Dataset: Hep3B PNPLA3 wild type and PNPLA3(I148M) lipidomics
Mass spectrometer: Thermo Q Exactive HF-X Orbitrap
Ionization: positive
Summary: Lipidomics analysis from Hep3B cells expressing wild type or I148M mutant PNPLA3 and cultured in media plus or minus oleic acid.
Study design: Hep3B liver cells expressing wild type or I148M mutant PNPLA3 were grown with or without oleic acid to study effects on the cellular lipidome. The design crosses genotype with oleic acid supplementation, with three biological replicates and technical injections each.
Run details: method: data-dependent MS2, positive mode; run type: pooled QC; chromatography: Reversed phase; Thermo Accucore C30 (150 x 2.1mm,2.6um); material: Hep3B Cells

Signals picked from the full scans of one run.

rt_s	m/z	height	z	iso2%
862	785.589	6.3e5	-	-
862	800.554	1.9e5	-	-
862	1610.208	1.9e5	-	-
862	579.534	4.3e5	1	-
862	339.289	3.5e5	-	-
862	827.574	2.4e5	-	-
863	313.273	2.8e5	-	-
863	682.585	1.9e5	-	-
863	766.612	1.7e5	-	-
863	720.553	1.8e6	1	10
863	756.634	4.1e5	1	-
863	1628.256	3.4e5	1	-
863	738.623	2.3e5	1	-
864	836.613	1.9e6	-	-
864	598.540	7.3e5	-	-
864	833.650	5.7e5	-	-
864	563.503	3.7e5	1	-
864	645.544	3.0e5	-	-
864	302.789	2.8e5	-	-
864	822.480	3.3e5	-	-
865	808.874	3.3e5	-	-
865	768.786	2.9e5	-	-
865	852.587	2.4e5	-	-
865	1605.250	2.4e5	-	-
865	1583.251	1.9e5	-	-
865	765.609	1.0e6	-	-
865	794.567	4.6e5	1	-
865	788.726	4.0e5	-	-
865	834.653	3.2e5	-	-
865	599.543	2.3e5	-	-
865	837.616	9.5e5	-	-
865	807.887	7.1e5	-	-
865	821.461	7.1e5	-	-
865	783.181	5.5e5	-	-
865	1550.208	5.5e5	1	60
866	788.548	6.2e5	-	-
866	1586.208	5.4e5	1	70
866	1578.234	5.4e5	1	-
866	1544.162	4.9e5	1	54
866	778.895	2.7e5	-	-
866	890.634	2.6e5	-	-
866	227.070	2.4e5	-	-
866	762.520	2.2e5	-	-
866	789.018	2.0e5	-	-
866	1598.208	1.8e5	-	-
867	817.641	2.2e6	-	-
867	1561.196	1.8e6	1	-
867	795.120	1.2e6	-	-
867	1602.240	9.5e5	1	58
867	761.643	9.2e5	-	-
867	796.136	5.9e5	-	-
867	756.486	3.0e5	-	-
867	766.351	2.5e5	-	-
867	1582.177	2.4e5	-	-
867	818.464	1.9e5	-	-
867	797.153	1.8e5	-	-
867	819.593	3.2e5	-	-
867	590.522	2.1e5	-	-
868	1560.193	1.6e6	-	-
868	624.555	9.6e5	1	-
868	302.792	4.0e5	-	-
868	818.643	3.6e5	-	-
868	214.593	2.1e5	-	-
868	1576.224	1.2e6	1	-
868	1518.145	1.1e6	1	56
868	789.550	3.2e5	-	-
868	556.441	1.9e5	-	-
869	1537.188	5.2e5	1	-
869	769.555	4.6e5	-	-
869	1557.236	3.8e5	1	-
869	214.588	3.7e5	-	-
869	589.519	3.4e5	-	-
869	325.273	3.1e5	-	-
869	826.631	2.3e5	-	-
869	1920.974	2.0e5	-	-
869	1534.177	2.7e6	1	46
869	818.591	5.9e5	-	-
869	1508.160	5.1e5	1	60
869	808.665	3.9e5	-	-
869	1563.203	3.4e5	-	-
869	1556.161	3.1e5	-	-
869	866.653	2.7e5	-	-
869	832.654	2.6e5	-	-
869	1521.157	2.2e5	-	-
869	1514.113	2.1e5	-	-
870	792.627	7.2e5	-	-
870	659.597	3.1e5	-	-
870	1548.190	1.9e5	-	-
870	759.677	1.8e5	-	-
870	768.551	1.1e6	-	-
871	782.190	1.1e6	-	-
871	844.606	9.8e5	1	-
871	865.651	7.8e5	-	-
871	752.561	6.6e5	-	-
871	740.649	6.5e5	-	-
871	778.575	5.1e5	1	-
871	1568.163	4.3e5	1	50
871	681.580	4.2e5	-	-
871	741.638	3.2e5	-	-
871	753.577	2.8e5	-	-
